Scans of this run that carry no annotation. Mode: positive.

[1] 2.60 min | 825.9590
(825.9676,10000), (693.9398,1511), (469.9223,1163), (274.9286,1111), (243.9014,969), (355.9178,827)
(822.3624,801), (489.9737,788), (267.1165,762), (229.1030,750), (361.0600,750), (428.2154,685)
(447.8968,685), (768.1982,672), (245.8904,646), (175.9891,633), (299.9217,633), (465.2266,620)
(679.1631,607), (417.2228,569), (337.9106,555), (533.9334,555), (774.3253,555), (359.8956,517)
(760.8889,504), (275.9396,491), (543.9296,491), (737.2584,491), (561.9333,452), (362.8777,439)
(536.1828,439), (581.9312,439), (231.1170,426), (263.9021,426), (678.9659,414), (255.9728,400)

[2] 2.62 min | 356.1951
(84.0844,10000), (86.0964,8411), (301.1420,6583), (244.1333,5609), (217.1366,4391), (212.1600,4146)
(240.0372,3048), (354.2264,1950), (352.7647,1341)

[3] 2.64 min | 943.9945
(943.9915,10000), (255.1186,1067), (666.7478,1037), (361.1013,904), (658.0033,904), (735.2439,815)
(483.2861,800), (300.1875,770), (641.9100,711), (733.2010,696), (502.0588,682), (660.2292,667)
(391.1720,622), (581.9923,622), (99.0416,607), (234.1321,578), (375.1977,578), (330.1157,548)
(532.9032,533), (921.9750,518), (439.2144,504), (719.4667,504), (378.0188,489), (940.4026,489)
(509.1152,474), (770.2297,474), (789.9861,474), (606.2109,459), (890.4184,459), (527.0954,444)
(813.3411,415), (439.1775,400), (694.9998,356), (302.9133,282), (324.7538,267), (474.8769,267)

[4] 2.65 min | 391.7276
(200.1364,10000), (248.1245,3630), (312.1844,2739), (228.1376,2717), (280.1622,2573), (249.1306,2549)
(130.0481,2332), (187.0688,2284), (201.1409,2140), (147.0745,1587), (204.0357,1587), (330.2138,1562)
(331.1451,1538), (183.1089,1490), (329.0766,1466), (195.1150,1418), (119.0803,1394), (183.1558,1226)
(191.1280,1226), (245.1108,1202), (389.2147,1202), (257.1209,1154), (258.1060,1154), (229.1290,1130)
(149.0289,1106), (284.1942,1082), (167.0300,1010), (142.1081,986), (390.2168,986), (326.1648,865)
(381.2357,865), (302.0407,841), (295.9500,769), (202.1198,625), (308.1934,577)

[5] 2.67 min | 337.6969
(185.1658,10000), (213.1605,6602), (334.1728,3684), (244.1283,1213), (245.1329,1037), (214.1609,852)
(238.1342,768), (118.0859,676), (197.1349,667), (316.1624,630), (147.1074,593), (247.1021,574)
(308.1756,574), (169.1397,546), (248.1349,518), (201.0318,509), (213.1057,509), (333.7068,482)
(226.1442,463), (295.1400,463), (245.1098,444), (218.0330,417), (266.1116,417), (87.0924,407)
(288.1666,407), (313.2063,407), (298.1391,398), (335.1490,380), (250.1497,370), (285.2697,361)
(237.1638,352), (331.1919,352)

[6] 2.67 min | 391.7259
(200.1409,10000), (201.1464,2964), (248.1300,2620), (141.0995,2218), (183.1158,1893), (228.1311,1816)
(308.1714,1682), (193.1118,1567), (197.1382,1567), (329.1718,1549), (113.1395,1434), (316.0988,1415)
(169.1367,1300), (308.1944,1243), (307.1351,1128), (130.0488,1052), (167.0059,1052), (294.1803,1052)
(184.1173,1033), (202.1454,1033), (205.1026,994), (86.0943,956), (313.1886,956), (170.0493,937)
(390.0912,937), (253.0640,918), (230.1057,898), (313.1061,880), (187.0738,861), (257.0868,861)
(390.0258,861), (185.1492,784), (138.0869,765), (244.1163,765), (219.0679,726), (264.1459,726)

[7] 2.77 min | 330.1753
(245.1236,10000), (217.1294,6079), (148.0628,6011), (227.0934,4656), (171.1143,4312), (319.1008,3210)
(143.1162,3188), (316.1730,2751), (246.1178,2133), (200.1348,1926), (116.0635,1605), (268.1584,1560)
(163.0954,1514), (169.0980,1490), (300.1552,1490), (199.1088,1422), (141.1064,1354), (130.0466,1284)
(171.1679,1238), (172.1062,1193), (247.1480,1169), (158.0957,1147), (283.0730,1147), (251.1159,963)
(311.2179,941), (310.1979,872), (301.0731,848), (244.9618,803), (211.0554,780), (193.1189,757)
(162.8561,573)

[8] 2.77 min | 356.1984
(356.1942,10000), (271.1463,2086), (172.1194,1252), (104.0541,924), (178.1195,909), (116.0750,834)
(183.1223,834), (286.1748,805), (234.1408,790), (216.1384,775), (245.0728,760), (204.1209,730)
(182.1017,715), (238.1278,656), (244.1139,656), (324.0977,656), (296.1843,566), (328.0863,551)
(311.1836,507), (227.1076,477), (246.1216,477), (295.1143,328), (214.0062,283), (274.2072,283)
(270.1377,268), (299.3456,268), (348.1442,238)

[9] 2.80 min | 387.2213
(214.1342,10000), (197.1354,7886), (246.1329,7886), (106.0507,6338), (211.1420,5845), (183.1514,5635)
(274.0825,5210), (198.1334,4788), (225.1159,4788), (172.1081,4719), (287.1034,4719), (317.1852,4578)
(136.0684,4365), (203.0649,4297), (228.1130,4155), (96.0792,4084), (226.1532,4084), (310.1661,3943)
(317.0530,3943), (278.1328,3872), (251.1513,3804), (120.0830,3733), (168.9660,3733), (106.0258,3521)
(345.0593,3521), (310.1946,3450), (202.1070,3381), (364.0724,3381), (275.0323,3311), (181.1089,3240)
(245.1285,3027), (316.1914,3027), (346.2401,3027), (227.1321,2957), (294.1612,2957), (302.1070,2957)

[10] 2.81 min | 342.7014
(243.1352,10000), (230.1134,7505), (215.1392,4465), (213.0903,2976), (231.1209,2683), (227.1283,1552)
(265.0783,1488), (118.0852,1342), (183.1419,1321), (86.0998,1195), (229.2312,1174), (310.1575,1132)
(199.0869,1090), (251.0554,1090), (213.0590,1006), (325.1700,1006), (211.1401,881), (162.0948,839)
(312.1408,734), (197.1326,671), (226.1220,671), (325.2470,650), (314.7374,378), (317.0633,356)
(188.0713,252)

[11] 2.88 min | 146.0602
(146.0616,10000), (118.0635,1425), (91.0571,803)

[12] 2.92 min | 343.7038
(229.1544,10000), (214.1276,1484), (230.1568,1478), (116.0716,550), (211.1520,519), (197.1041,463)
(311.1767,449), (169.1166,364), (187.1388,353), (112.0860,347), (155.0812,333), (311.1404,327)
(310.1924,291), (120.0811,288), (183.1470,217), (215.1326,206)

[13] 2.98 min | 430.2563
(217.1357,10000), (245.1275,5039), (359.2055,3293), (243.1331,2817), (230.1149,1848), (405.2095,1774)
(216.1198,1743), (263.1477,1610), (246.1287,1565), (244.1630,1163), (292.1269,1163), (218.1413,1103)
(226.1490,1043), (155.0833,984), (252.0915,954), (286.1212,954), (302.1935,954), (288.2243,894)
(240.1632,850), (262.1698,850), (308.6641,834), (148.0814,790), (245.0726,760), (253.0615,715)
(262.1396,715), (365.2154,715), (245.1984,685), (399.1966,685), (324.2309,671), (327.1089,671)
(347.2047,671), (360.2156,671)

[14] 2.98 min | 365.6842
(244.1655,10000), (167.0826,5020), (217.1365,4402), (229.1615,3228), (116.0714,2864), (215.0850,2649)
(226.1563,2307), (168.0873,1646), (245.1339,1581), (105.0372,1346), (171.0939,1346), (223.1582,1324)
(111.0775,1196), (239.0976,1196), (106.0498,1175), (247.0989,1175), (120.0847,1154), (221.1100,1132)
(355.6969,1132), (340.1398,1111), (167.0615,1047), (245.1564,983), (247.1481,983), (219.1418,961)
(230.1661,961), (238.1346,961), (248.0330,961), (104.0535,940), (235.1568,940), (303.0898,897)
(218.1338,876), (334.1891,812), (326.0600,790), (236.1035,769), (121.0993,748), (184.0800,726)

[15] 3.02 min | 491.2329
(491.2316,10000), (376.1717,1649), (245.1288,1229), (263.1444,1186), (229.0972,1007), (120.0806,933)
(360.1956,661), (217.1331,550), (377.1800,513), (219.0735,507), (184.1162,494), (213.1422,494)
(229.1484,488), (200.1181,469), (201.1035,463), (244.1344,432), (191.0898,420), (378.1647,420)
(174.0585,414), (181.0958,389), (330.1982,389), (220.0367,377), (230.1011,370), (272.1207,370)
(361.2515,370), (358.1638,364), (136.0754,358), (274.1705,352), (287.0146,346), (133.0673,340)
(155.0763,340), (246.1062,340), (246.1365,334), (302.1428,334), (462.2310,327), (129.1097,321)

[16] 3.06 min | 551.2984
(200.1420,10000), (228.1341,4446), (215.1385,2417), (326.2093,2417), (201.1418,1757), (250.1196,1348)
(551.3027,1171), (229.1622,1041), (229.1360,844), (183.1166,810), (155.1207,797), (437.7384,797)
(115.9620,776), (535.2680,633), (491.2583,599), (325.1133,531), (211.1381,511), (434.2401,490)
(451.7769,490), (534.2649,490), (321.9279,483), (367.1602,483), (318.0801,463), (405.2122,463)
(536.2846,463), (116.0724,456), (527.4846,456), (316.1924,443), (341.9376,436), (177.1017,422)
(269.0965,422), (323.1375,422), (203.1025,415), (318.1990,415), (363.1450,415), (426.7722,415)

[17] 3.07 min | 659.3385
(341.1851,10000), (659.3464,7441), (344.1806,5991), (244.1308,4138), (245.1297,2323), (217.1371,2196)
(342.1886,2051), (472.2332,2014), (491.2545,1833), (266.1329,1670), (542.2855,1670), (345.1855,1615)
(397.1614,1561), (226.1229,1543), (235.1184,1470), (278.1420,1470), (269.1051,1451), (346.1524,1434)
(431.2570,1416), (227.0992,1398), (249.0982,1379), (380.1275,1361), (261.1236,1343), (308.2189,1271)
(228.1326,1252), (245.1068,1234), (167.1212,1198), (221.0988,1198), (631.2718,1198), (238.1288,1180)
(209.0995,1161), (211.1476,1161), (218.0866,1161), (235.0873,1161), (142.1083,1089), (193.1204,1089)

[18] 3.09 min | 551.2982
(200.1387,10000), (326.2106,9458), (228.1320,8213), (215.1398,4421), (437.7311,3369), (250.1170,3298)
(183.1131,3140), (229.1469,3088), (327.2209,2842), (226.1151,1842), (216.1420,1772), (183.1541,1666)
(199.1079,1473), (239.1030,1263), (515.3146,1193), (280.1249,1176), (113.9590,1140), (120.0829,1140)
(299.1680,1123), (331.6699,1088), (184.1063,1070), (338.2366,1070), (95.0126,1053), (211.1439,1035)
(423.1344,1035), (166.9392,1017), (173.1290,1017), (323.1195,1017), (417.7345,1017), (404.1821,1000)
(333.1220,983), (523.2610,983), (222.1278,965), (268.0948,930), (536.2914,930), (260.1147,912)

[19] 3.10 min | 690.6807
(428.2171,10000), (331.1579,4167), (269.1062,3508), (278.1584,2632), (235.1172,2402), (323.1701,2373)
(120.0818,2333), (363.1828,1895), (397.1570,1785), (226.1216,1775), (244.1308,1715), (106.0489,1356)
(296.1575,1346), (345.1698,1335), (367.2473,1335), (575.2775,1306), (377.2263,1296), (631.2857,1296)
(198.1264,1246), (181.0945,1226), (339.2000,1216), (429.2070,1117), (264.1729,1107), (428.1623,1097)
(216.1003,1067), (395.2231,1057), (270.1075,1007), (430.2097,997), (429.2486,957), (104.0520,947)
(391.1731,947), (212.1382,877), (323.2087,867), (378.2076,867), (252.0828,847), (391.1977,847)

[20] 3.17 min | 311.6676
(116.0703,10000), (217.1308,3660), (263.1375,3328), (120.0823,2737), (235.1430,2222), (245.1257,1449)
(117.0771,1287), (236.1506,1077), (136.0776,820), (136.0683,791), (246.1347,715), (233.1268,658)
(227.0301,581), (229.0717,544), (273.0869,524), (264.1364,515), (167.1069,505), (234.1337,486)
(223.0443,477), (121.0836,439), (235.1150,429), (292.2045,419), (164.9363,343), (278.1486,343)
(183.1484,334)

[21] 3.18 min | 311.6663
(116.0707,10000), (263.1423,3708), (217.1340,3618), (120.0810,1722), (235.1390,1548), (136.0730,1375)
(245.1251,1375), (246.1349,1167), (261.1280,828), (233.1181,629), (273.1242,604), (300.1513,546)
(257.1093,505), (296.2010,505), (203.1283,497), (264.1395,422), (185.0735,414), (218.1411,397)
(234.1242,364), (181.1415,348), (236.1494,348), (218.1272,331), (117.0662,306), (230.1483,282)

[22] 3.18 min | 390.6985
(171.1143,10000), (143.1167,9595), (383.1817,3096), (172.1190,2810), (118.0866,2715), (344.1865,2595)
(285.1237,1738), (217.1337,1714), (344.1552,1714), (143.0791,1691), (215.1244,1619), (268.1584,1571)
(320.1322,1571), (243.1391,1548), (279.1412,1500), (171.0867,1453), (227.1704,1428), (245.1315,1357)
(280.1710,1333), (265.0827,1310), (170.0404,1285), (130.0479,1190), (336.1600,1166), (116.0724,1143)
(188.0709,1143), (244.1341,1143), (267.0974,1143), (286.1243,1143), (175.1099,1095), (199.1051,1071)
(267.0721,1024), (382.1645,1024), (227.1129,1000), (171.0583,928), (270.1652,881), (356.1777,881)

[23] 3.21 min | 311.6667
(116.0706,10000), (235.1448,5698), (263.1395,5586), (120.0834,3218), (217.1306,3088), (245.1308,3015)
(218.1368,2021), (261.1296,1672), (117.0653,1581), (264.1462,1453), (91.0558,1287), (117.0339,1085)
(238.1288,974), (263.1060,919), (217.0892,864), (136.0807,790), (246.1269,754), (121.0885,735)
(236.1451,570), (246.1107,460), (269.1562,423)

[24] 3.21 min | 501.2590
(230.1138,10000), (213.0871,1089), (231.1179,978), (337.2260,595), (245.1320,540), (365.2155,475)
(252.1349,471), (399.2135,323), (301.1865,309), (261.1242,295), (183.1481,291), (391.1739,281)
(204.1431,258), (133.0598,256), (408.1948,212), (214.0911,208), (348.1870,207), (335.1748,201)

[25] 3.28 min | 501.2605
(230.1152,10000), (215.1404,4775), (173.1283,3723), (201.1216,2800), (231.1192,2279), (116.0722,1785)
(453.2530,1488), (326.2076,1400), (340.1587,1365), (230.0863,1343), (213.0854,1219), (261.1260,1125)
(312.1722,1118), (348.1939,958), (236.1470,936), (365.2243,900), (155.0827,886), (337.2200,856)
(216.1489,849), (233.1280,849), (200.1407,820), (226.1174,726), (229.1587,726), (360.1280,675)
(264.1386,609), (171.1152,580), (211.1429,580), (262.1266,580), (334.1371,559), (477.2609,544)
(331.1703,537), (357.1849,537), (484.2519,530), (270.1781,522), (198.1216,515), (293.1438,515)

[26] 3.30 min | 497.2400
(116.0705,10000), (376.1827,2438), (230.0762,1936), (279.1354,1366), (377.1917,1138), (358.1451,958)
(184.0710,911), (183.0900,873), (328.1237,825), (261.1289,740), (173.1279,693), (217.1319,693)
(330.1443,683), (488.1627,683), (456.2292,674), (244.0950,664), (340.1361,664), (86.1068,645)
(120.0827,626), (343.1777,617), (263.1626,607), (320.1323,607), (376.0997,607), (442.1626,607)
(233.1268,598), (117.0773,588), (199.1420,560), (223.1541,541), (248.1330,541), (256.9776,531)
(295.1505,531), (426.2002,522), (136.0704,503), (395.2039,503), (213.0505,493), (264.1111,493)

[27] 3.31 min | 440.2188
(116.0724,10000), (133.0603,3157), (233.1286,2866), (244.0938,2808), (104.0535,2251), (375.2018,2192)
(376.1998,2106), (195.0997,1813), (216.0943,1813), (279.1309,1813), (424.2146,1754), (199.1466,1637)
(255.1143,1550), (259.0863,1521), (245.1141,1462), (233.2526,1433), (231.0960,1404), (326.1420,1404)
(374.1465,1345), (198.0729,1287), (136.0655,1257), (377.1897,1257), (329.0784,1199), (306.1131,1169)
(304.1711,1140), (326.2207,1140), (399.7845,1140), (390.1799,1111), (309.1394,965), (117.0415,877)
(233.0912,877), (357.1205,877)

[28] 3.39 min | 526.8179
(229.1543,10000), (526.8171,2917), (169.1339,1100), (199.1431,1078), (171.1265,790), (308.2065,724)
(214.1228,694), (171.1496,657), (217.1303,628), (254.1504,583), (279.1431,583), (294.1855,583)
(143.1295,547), (480.2671,547), (170.1305,517), (245.1303,495), (320.2137,495), (337.2067,480)
(228.9406,473), (350.1979,473), (318.1788,465), (495.2910,465), (314.2241,458), (311.1963,450)
(470.2665,443), (488.2425,436), (238.1384,428), (278.1483,428), (230.1219,421), (345.1619,414)
(425.2863,414), (441.7505,406), (470.7688,406), (385.1945,399), (388.1796,399), (523.3218,399)

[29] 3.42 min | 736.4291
(213.1234,10000), (214.1268,1206), (228.1326,757), (638.3460,612), (116.0723,555), (360.1962,502)
(395.2270,476), (312.1879,392), (245.1240,327), (408.2241,308), (493.8096,304), (523.2919,301)
(140.0718,285), (733.9031,282), (537.3049,278), (527.2882,270), (341.1844,266), (205.1062,263)
(217.1098,263), (449.2401,259), (215.1191,255), (478.2451,255), (438.1610,251), (249.1420,247)
(278.1436,244), (291.1368,240), (313.1479,236), (200.1377,232), (639.3574,232), (174.1288,228)
(263.1546,228), (217.1311,224), (365.2542,224), (394.1984,224), (588.7453,224), (116.0574,221)

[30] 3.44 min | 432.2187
(120.0820,10000), (245.1255,2395), (227.1009,1963), (169.0992,1819), (223.1086,1702), (83.0560,1217)
(326.1725,1191), (317.1806,1178), (245.1030,1060), (316.1640,916), (121.0887,890), (132.0821,877)
(141.1072,877), (329.1394,851), (195.1473,837), (244.1275,825), (118.0905,812), (170.0962,812)
(121.0380,798), (335.2141,798), (217.1187,759), (253.1191,733), (183.1120,707), (336.1358,681)
(228.1038,654), (246.9834,654), (360.2506,641), (281.1707,602), (299.1673,602), (156.0761,576)
(280.1254,576), (266.1622,550), (370.2196,550), (374.1704,524), (103.0566,511), (347.1534,511)

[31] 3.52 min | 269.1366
(269.1378,10000), (112.0830,1373), (235.2004,743), (264.0674,405)

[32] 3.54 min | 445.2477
(229.1537,10000), (263.1385,9873), (383.2287,8115), (235.1426,8076), (217.1366,4495), (245.1283,3530)
(136.0732,2422), (286.1741,2286), (236.1464,1664), (399.2095,1478), (155.0790,1304), (231.1698,1119)
(246.1287,1099), (233.1282,1050), (360.1976,1021), (287.1812,953), (384.2238,934), (229.1179,778)
(170.0603,662), (236.9125,662), (190.1265,642), (230.1525,642), (268.1707,623), (400.2246,613)
(127.0875,593), (129.0973,574), (156.1324,564), (139.0908,555), (264.1365,545), (183.0210,535)
(234.1277,535), (383.1486,525), (252.1242,486), (261.1223,486), (385.2349,486), (324.1696,467)

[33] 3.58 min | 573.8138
(199.1449,10000), (171.1500,6558), (344.1832,6089), (474.7437,4434), (573.8136,3999), (475.2502,2827)
(366.1627,2617), (480.2604,2542), (508.2438,2524), (475.7427,1957), (217.1299,1833), (345.1595,1399)
(172.1544,1285), (215.1395,1163), (379.1333,1068), (383.2041,992), (360.1941,927), (195.1136,917)
(229.1470,813), (379.1998,813), (384.2175,803), (449.2586,803), (245.1301,794), (449.1714,775)
(526.2603,737), (229.1139,728), (481.2899,728), (199.0917,718), (380.2240,709), (218.1492,699)
(326.1829,699), (352.9850,699), (259.1452,690), (486.2705,690)

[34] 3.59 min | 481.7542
(120.0817,10000), (171.1107,5342), (227.1010,5088), (199.1084,4402), (217.1308,3816), (268.1649,3154)
(223.1083,3079), (397.2172,2876), (471.2235,2571), (298.1866,2290), (121.0802,2112), (245.1173,1959)
(173.1280,1755), (175.1357,1654), (169.0962,1628), (223.0701,1628), (326.1777,1628), (346.1764,1527)
(297.1558,1501), (465.1660,1450), (360.6902,1399), (415.2548,1399), (171.0868,1349), (245.1351,1349)
(323.1870,1323), (416.2557,1247), (117.0811,1221), (326.1417,1221), (299.1719,1196), (435.7419,1196)
(246.1199,1171), (297.1802,1171), (427.2413,1171), (308.1653,1119), (342.1909,1119), (359.2001,1119)

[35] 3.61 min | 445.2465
(263.1460,10000), (235.1430,4338), (217.1364,4202), (383.2229,4155), (445.2441,3699), (264.1491,3608)
(137.0827,3289), (337.2187,3013), (284.9719,2832), (140.0678,2786), (116.0729,2739), (136.0748,2649)
(426.1163,2603), (245.1269,2556), (371.2172,2421), (272.1616,2238), (373.1607,2238), (135.0034,2146)
(292.0991,2054), (159.1086,2009), (340.1996,2009), (367.2068,2009), (246.1320,1918), (343.1900,1918)
(307.1648,1826), (399.2267,1826), (430.2304,1826), (383.1122,1689), (401.2391,1689), (244.8976,1644)
(270.1469,1644), (245.0928,1461), (442.5363,1370), (384.2381,1187), (385.2362,867), (352.3437,822)

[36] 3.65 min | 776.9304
(245.1135,10000), (725.4164,6660), (726.4196,2517), (727.4178,1349), (296.2004,1340), (246.1184,1238)
(707.4022,1201), (626.3477,1111), (331.1641,1000), (230.1137,984), (583.3234,967), (197.1293,844)
(455.2693,729), (342.1883,721), (627.3535,619), (379.2385,615), (397.2370,537), (244.1243,484)
(395.2679,479), (332.1633,467), (374.1851,443), (214.1681,439), (373.1744,435), (247.1180,430)
(198.1326,426), (355.1764,422), (624.3702,410), (297.2030,402), (181.0994,393), (773.4646,389)
(234.1698,365), (456.2569,365), (708.3820,356), (584.3087,332), (313.1632,328), (298.1919,316)

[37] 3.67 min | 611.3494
(245.1149,10000), (246.1227,1621), (296.2014,1367), (197.1295,1261), (217.1390,934), (427.2723,894)
(116.0727,767), (169.1348,760), (342.1839,640), (486.2478,627), (230.1133,594), (583.3216,554)
(209.0963,527), (231.1151,527), (271.1576,514), (396.2722,494), (185.1234,480), (413.2638,460)
(169.1122,453), (294.1718,453), (212.1379,427), (101.0682,414), (244.1292,407), (268.1936,407)
(472.2680,407), (583.2857,407), (167.1207,374), (202.1098,367), (356.1671,360), (393.1909,360)
(492.3120,360), (579.3075,360), (260.1624,354), (395.2537,354), (556.3164,354), (195.0443,347)

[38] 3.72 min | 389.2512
(389.2483,10000), (130.0490,1218), (233.1221,981), (215.0760,914), (247.1446,389), (258.2941,355)
(128.0065,305), (137.0483,305), (157.9558,305), (333.9499,305), (344.9271,305), (259.9215,186)

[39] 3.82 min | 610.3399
(230.1168,10000), (178.0548,2534), (382.1761,2534), (495.2574,2451), (610.3409,2366), (474.2677,2253)
(118.0872,2028), (172.1099,2028), (202.1248,1971), (195.0746,1831), (385.1942,1719), (501.2706,1719)
(229.1251,1661), (247.1516,1661), (473.2747,1577), (592.8629,1549), (314.1461,1521), (378.2343,1493)
(169.1278,1465), (333.2101,1465), (216.1427,1409), (318.1747,1409), (344.1788,1381), (475.2813,1381)
(235.1027,1353), (399.2053,1353), (575.3407,1324), (377.2245,1295), (410.1837,1267), (428.2133,1267)
(246.1474,1240), (334.1736,1240), (402.1457,1240), (497.2591,1240), (506.0301,1240), (521.2429,1240)

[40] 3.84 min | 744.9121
(229.1563,10000), (169.1343,3093), (230.1598,2222), (551.2883,1870), (625.4148,1555), (338.1529,1426)
(222.0939,1351), (167.0771,1296), (437.1920,1241), (550.2878,1185), (409.2044,1148), (552.3015,1148)
(169.1030,1037), (276.8913,1000), (239.1190,981), (341.1680,981), (172.1124,963), (267.1172,926)
(464.0767,908), (378.0303,889), (687.3940,889), (197.1079,870), (271.0851,870), (580.3668,870)
(608.3967,870), (125.0581,852), (376.2054,833), (197.0750,815), (301.1352,815), (301.1566,797)
(512.3329,778), (738.2469,778), (226.1566,759), (607.3192,759), (438.2014,741), (489.2743,741)

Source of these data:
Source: Staphylococcus aureus
MS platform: maXis
Sample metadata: clinical group: atopic dermatitis; extract: ethyl acetate/methanol 50/50, SPE Oasis HLB; material: bacterial isolate extract
Project: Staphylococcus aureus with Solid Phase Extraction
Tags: metabolomics, LC-MS
